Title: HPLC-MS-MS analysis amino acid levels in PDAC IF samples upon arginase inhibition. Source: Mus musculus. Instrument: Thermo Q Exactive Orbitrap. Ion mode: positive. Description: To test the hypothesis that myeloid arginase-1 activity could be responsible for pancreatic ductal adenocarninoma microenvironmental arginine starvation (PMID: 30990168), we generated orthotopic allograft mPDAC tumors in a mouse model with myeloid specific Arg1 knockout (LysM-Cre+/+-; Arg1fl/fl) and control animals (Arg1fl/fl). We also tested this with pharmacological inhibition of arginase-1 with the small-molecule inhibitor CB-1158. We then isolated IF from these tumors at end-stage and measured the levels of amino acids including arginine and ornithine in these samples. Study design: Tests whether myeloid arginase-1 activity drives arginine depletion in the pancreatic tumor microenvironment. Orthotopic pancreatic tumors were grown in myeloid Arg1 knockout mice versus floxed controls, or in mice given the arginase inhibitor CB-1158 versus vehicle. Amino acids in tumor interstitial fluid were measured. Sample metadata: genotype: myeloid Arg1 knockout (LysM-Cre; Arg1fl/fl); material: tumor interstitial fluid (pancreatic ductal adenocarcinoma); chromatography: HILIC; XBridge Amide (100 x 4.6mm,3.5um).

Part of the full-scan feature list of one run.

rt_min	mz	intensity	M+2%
9.27	382.0818	1.3e5	-
9.27	329.9647	1.3e5	-
9.27	377.9148	1.3e5	-
9.27	223.9720	1.3e5	-
9.27	140.9172	1.2e5	-
9.27	377.9744	1.1e5	-
9.27	195.9769	9.2e4	-
9.27	266.8388	8.8e4	-
9.27	168.8620	8.6e4	-
9.27	394.9035	7.4e4	-
9.27	164.9348	7.2e4	-
9.27	424.9654	6.5e4	-
9.27	296.9266	6.0e4	-
9.27	336.8522	5.7e4	-
9.27	151.0964	5.6e4	-
9.29	136.9332	5.9e5	-
9.29	306.9376	4.8e5	-
9.29	310.8187	4.7e5	-
9.29	214.8403	4.5e5	-
9.29	392.9055	3.4e5	-
9.29	408.7951	3.4e5	-
9.29	222.8994	2.5e5	-
9.29	136.9487	2.3e5	-
9.29	208.0133	2.1e5	-
9.29	180.8713	2.0e5	-
9.29	408.8234	2.0e5	-
9.29	137.6899	1.9e5	-
9.29	192.9062	1.9e5	-
9.29	438.9116	1.8e5	-
9.29	136.9198	1.8e5	-
9.29	136.9948	1.7e5	-
9.29	338.9760	1.5e5	-
9.29	312.8167	1.5e5	-
9.29	382.8491	1.4e5	-
9.29	98.0001	1.4e5	-
9.29	490.8826	1.2e5	-
9.29	286.8705	1.2e5	-
9.29	410.7933	1.2e5	-
9.29	460.8806	1.1e5	-
9.29	388.8596	1.1e5	-
9.29	288.8861	1.1e5	-
9.29	374.8080	9.9e4	-
9.29	268.8083	9.1e4	-
9.29	180.9662	8.5e4	-
9.29	463.0815	8.1e4	-
9.29	154.9546	7.2e4	-
9.29	198.9592	6.7e4	-
9.29	201.1118	6.6e4	-
9.32	264.9274	8.1e5	-
9.32	334.8732	7.7e5	-
9.32	165.9665	7.2e5	-
9.32	151.9509	6.4e5	-
9.32	310.8468	6.3e5	-
9.32	434.8666	5.5e5	-
9.32	362.9041	5.1e5	-
9.32	374.8263	4.8e5	-
9.32	277.1027	4.0e5	-
9.32	416.8550	3.7e5	-
9.32	335.0728	3.5e5	-
9.32	210.8725	3.2e5	-
9.32	432.8502	3.1e5	-
9.32	406.8260	3.0e5	-
9.32	315.0585	2.8e5	-
9.32	470.8053	2.8e5	-
9.32	336.8713	2.7e5	-
9.32	410.9847	2.5e5	-
9.32	124.9226	2.4e5	-
9.32	138.9325	2.0e5	-
9.32	193.9978	1.8e5	-
9.32	364.9015	1.7e5	-
9.32	263.9433	1.5e5	-
9.32	266.9254	1.5e5	-
9.32	312.8444	1.4e5	-
9.32	486.8368	1.4e5	-
9.32	418.8525	1.3e5	-
9.32	169.9736	1.2e5	-
9.32	215.0307	1.2e5	-
9.32	153.9492	1.1e5	-
9.32	472.8032	1.1e5	-
9.32	139.9146	1.1e5	-
9.32	83.2221	1.0e5	-
9.32	249.9278	1.0e5	-
9.32	434.8476	9.0e4	-
9.32	347.9043	7.6e4	-
9.32	361.9194	5.9e4	-
9.34	196.9610	4.8e5	-
9.34	373.0285	2.1e5	-
9.34	196.8682	2.1e5	-
9.34	182.8879	1.8e5	-
9.34	196.9522	1.8e5	-
9.34	353.0139	1.4e5	-
9.34	79.9920	1.3e5	-
9.34	136.1951	1.2e5	-
9.34	205.9614	1.1e5	-
9.34	167.9647	9.6e4	-
9.36	356.8547	7.8e5	-
9.36	454.8318	3.4e5	-
9.36	358.8529	2.6e5	-
9.36	77.9263	2.3e5	-
9.36	390.8520	2.1e5	-
